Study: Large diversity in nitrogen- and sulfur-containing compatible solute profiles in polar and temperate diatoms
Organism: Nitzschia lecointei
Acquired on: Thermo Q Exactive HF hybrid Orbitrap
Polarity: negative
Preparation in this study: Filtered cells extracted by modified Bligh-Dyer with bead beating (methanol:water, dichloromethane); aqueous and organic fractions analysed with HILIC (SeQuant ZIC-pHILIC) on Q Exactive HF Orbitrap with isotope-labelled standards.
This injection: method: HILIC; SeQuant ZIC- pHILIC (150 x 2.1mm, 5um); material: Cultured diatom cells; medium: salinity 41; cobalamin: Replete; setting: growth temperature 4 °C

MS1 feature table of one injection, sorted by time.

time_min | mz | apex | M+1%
1.31 | 124.051 | 2.2e5 | -
1.31 | 227.495 | 1.9e5 | -
1.31 | 162.078 | 1.8e5 | -
1.31 | 96.056 | 1.7e5 | -
1.31 | 122.035 | 1.6e5 | -
1.31 | 107.024 | 1.4e5 | -
1.31 | 138.066 | 1.3e5 | -
1.31 | 173.083 | 1.1e5 | -
1.33 | 61.004 | 3.0e5 | -
1.33 | 72.992 | 1.3e5 | -
1.34 | 65.997 | 1.7e5 | -
1.34 | 99.019 | 1.5e5 | -
1.36 | 109.941 | 1.4e5 | -
1.37 | 61.027 | 2.8e5 | -
1.37 | 167.057 | 1.4e5 | -
1.40 | 61.005 | 2.3e5 | -
1.40 | 100.985 | 1.3e5 | -
1.42 | 146.965 | 4.4e5 | -
1.45 | 214.080 | 2.7e5 | -
1.45 | 164.035 | 1.8e5 | -
1.45 | 169.098 | 1.0e5 | -
1.45 | 283.637 | 9.9e4 | -
1.48 | 61.027 | 2.4e5 | -
1.48 | 72.992 | 1.3e5 | -
1.50 | 82.040 | 7.2e5 | -
1.50 | 111.055 | 1.9e5 | -
1.50 | 89.023 | 1.2e5 | -
1.51 | 91.029 | 5.8e5 | -
1.51 | 92.024 | 3.2e5 | -
1.51 | 213.074 | 2.5e5 | -
1.51 | 148.051 | 2.0e5 | -
1.51 | 186.078 | 1.5e5 | -
1.51 | 150.066 | 1.5e5 | -
1.51 | 235.121 | 1.1e5 | -
1.53 | 107.035 | 6.3e5 | -
1.53 | 65.997 | 2.1e5 | -
1.53 | 74.024 | 1.2e5 | -
1.54 | 84.008 | 1.6e5 | -
1.61 | 61.027 | 2.8e5 | -
1.61 | 206.163 | 1.3e5 | -
1.61 | 99.019 | 1.2e5 | -
1.62 | 368.977 | 6.5e5 | -
1.62 | 412.967 | 6.4e5 | -
1.62 | 477.305 | 1.9e5 | -
1.62 | 238.128 | 1.1e5 | -
1.62 | 239.140 | 9.5e4 | -
1.64 | 339.200 | 4.4e5 | -
1.64 | 268.983 | 3.9e5 | -
1.64 | 60.978 | 2.5e5 | -
1.64 | 312.973 | 1.6e5 | -
1.64 | 136.891 | 9.8e4 | -
1.65 | 60.869 | 7.0e5 | -
1.65 | 134.894 | 4.1e5 | -
1.65 | 283.138 | 2.3e5 | -
1.65 | 60.979 | 1.5e5 | -
1.67 | 309.154 | 2.2e5 | -
1.67 | 134.986 | 2.1e5 | -
1.67 | 323.169 | 1.7e5 | -
1.67 | 64.000 | 1.6e5 | -
1.67 | 61.010 | 1.6e5 | -
1.69 | 61.017 | 7.0e5 | -
1.69 | 272.884 | 8.2e4 | -
1.70 | 100.039 | 1.3e5 | -
1.72 | 82.040 | 7.0e5 | -
1.72 | 123.055 | 2.9e5 | -
1.72 | 239.129 | 2.3e5 | -
1.72 | 665.395 | 2.0e5 | -
1.72 | 107.024 | 1.4e5 | -
1.73 | 277.145 | 2.5e5 | -
1.73 | 110.035 | 2.4e5 | -
1.73 | 240.828 | 1.4e5 | -
1.75 | 269.213 | 5.8e5 | 25
1.75 | 371.078 | 1.9e5 | -
1.76 | 227.202 | 5.6e5 | -
1.76 | 225.186 | 2.5e5 | -
1.76 | 227.488 | 2.3e5 | -
1.76 | 322.244 | 2.0e5 | -
1.76 | 309.173 | 1.6e5 | -
1.76 | 235.170 | 1.5e5 | -
1.76 | 245.155 | 1.2e5 | -
1.76 | 236.105 | 9.7e4 | -
1.78 | 241.181 | 3.6e5 | -
1.78 | 267.197 | 2.6e5 | -
1.78 | 295.192 | 1.7e5 | -
1.78 | 203.180 | 1.5e5 | -
1.78 | 221.155 | 1.4e5 | -
1.79 | 61.115 | 7.0e5 | -
1.79 | 60.957 | 2.9e5 | -
1.79 | 291.197 | 2.6e5 | -
1.79 | 273.150 | 1.6e5 | -
1.79 | 84.008 | 1.5e5 | -
1.79 | 239.140 | 1.2e5 | -
1.81 | 135.944 | 4.2e5 | -
1.81 | 347.187 | 4.1e5 | -
1.81 | 331.192 | 3.0e5 | -
1.81 | 261.150 | 2.7e5 | -
1.81 | 401.088 | 2.0e5 | -
1.81 | 213.186 | 1.4e5 | -
1.82 | 187.134 | 3.4e5 | -
1.82 | 271.228 | 3.0e5 | -
1.82 | 247.134 | 3.0e5 | -
1.82 | 307.192 | 2.9e5 | -
1.82 | 551.254 | 2.4e5 | -
1.82 | 527.253 | 2.0e5 | -
1.82 | 277.181 | 1.7e5 | -
1.82 | 265.181 | 1.6e5 | -
1.82 | 91.021 | 1.5e5 | -
1.82 | 359.223 | 1.4e5 | -
1.82 | 297.171 | 1.3e5 | -
1.84 | 61.036 | 3.1e5 | -
1.84 | 183.138 | 1.6e5 | -
1.84 | 549.238 | 1.2e5 | -
1.85 | 92.024 | 7.3e5 | -
1.85 | 145.051 | 6.5e5 | -
1.85 | 136.051 | 5.4e5 | -
1.85 | 355.249 | 5.3e5 | 26
1.85 | 130.040 | 4.9e5 | -
1.85 | 186.154 | 4.5e5 | -
1.85 | 121.051 | 4.3e5 | -
1.85 | 120.056 | 4.1e5 | -
1.85 | 105.045 | 4.0e5 | -
1.85 | 171.067 | 3.8e5 | -
1.85 | 163.062 | 3.7e5 | -
1.85 | 547.223 | 3.7e5 | -
1.85 | 150.066 | 3.6e5 | -
1.85 | 133.051 | 3.5e5 | -
1.85 | 148.051 | 3.4e5 | -
1.85 | 159.067 | 3.2e5 | -
1.85 | 95.024 | 3.1e5 | -
1.85 | 157.051 | 3.1e5 | -
1.85 | 111.055 | 3.0e5 | -
1.85 | 123.055 | 2.9e5 | -
1.85 | 118.040 | 2.4e5 | -
1.85 | 233.118 | 2.3e5 | -
1.85 | 124.051 | 1.9e5 | -
1.85 | 96.056 | 1.9e5 | -
1.85 | 335.223 | 1.6e5 | -
1.85 | 315.254 | 1.6e5 | -
1.85 | 233.155 | 1.3e5 | -
1.87 | 283.192 | 2.0e5 | -
1.87 | 281.176 | 1.3e5 | -
1.87 | 99.019 | 1.2e5 | -
1.87 | 249.150 | 9.3e4 | -
1.88 | 173.118 | 5.8e5 | -
1.88 | 243.197 | 2.7e5 | -
1.88 | 213.149 | 1.5e5 | -
1.88 | 354.235 | 1.3e5 | -
1.88 | 114.019 | 1.2e5 | -
1.90 | 61.027 | 3.6e5 | -
1.90 | 591.249 | 1.9e5 | -
1.90 | 363.182 | 1.9e5 | -
1.90 | 323.187 | 1.7e5 | -
1.90 | 353.234 | 1.4e5 | -
1.91 | 365.197 | 6.2e5 | 21
1.91 | 143.107 | 4.0e5 | -
1.91 | 279.161 | 3.9e5 | -
1.91 | 177.091 | 3.1e5 | -
1.91 | 214.080 | 2.8e5 | -
1.91 | 221.118 | 1.7e5 | -
1.91 | 310.211 | 1.7e5 | -
1.91 | 99.925 | 8.4e4 | -
1.93 | 327.218 | 2.0e5 | -
1.93 | 80.916 | 1.6e5 | -
1.94 | 199.134 | 4.2e5 | -
1.94 | 159.102 | 4.1e5 | -
1.94 | 165.019 | 3.5e5 | -
1.96 | 60.869 | 5.5e5 | -
1.96 | 172.142 | 3.8e5 | -
1.96 | 207.102 | 3.5e5 | -
1.96 | 101.023 | 7.7e4 | -
1.98 | 309.208 | 7.4e5 | -
1.98 | 283.155 | 3.5e5 | -
1.98 | 185.027 | 2.4e5 | -
1.98 | 127.112 | 2.1e5 | -
1.98 | 68.995 | 1.9e5 | -
1.98 | 297.171 | 1.1e5 | -
1.99 | 112.985 | 6.5e5 | -
1.99 | 207.012 | 6.0e5 | -
1.99 | 60.979 | 2.7e5 | -
1.99 | 89.023 | 1.2e5 | -
2.01 | 215.165 | 2.2e5 | -
2.01 | 295.192 | 1.6e5 | -
2.01 | 356.250 | 1.4e5 | -
2.02 | 351.218 | 4.2e5 | 25
2.02 | 141.091 | 1.8e5 | -
2.02 | 195.102 | 1.2e5 | -
2.04 | 116.906 | 6.1e5 | -
2.04 | 118.903 | 5.7e5 | -
2.04 | 214.080 | 3.1e5 | -
2.04 | 61.027 | 2.6e5 | -
2.04 | 381.192 | 2.0e5 | -
2.04 | 120.900 | 1.8e5 | -
2.04 | 607.244 | 1.8e5 | -
2.04 | 72.008 | 1.7e5 | -
2.04 | 283.638 | 1.3e5 | -
2.04 | 212.017 | 8.4e4 | -
2.05 | 215.074 | 3.8e5 | -
2.05 | 295.155 | 2.3e5 | -
2.05 | 185.118 | 1.8e5 | -
2.05 | 193.087 | 1.4e5 | -
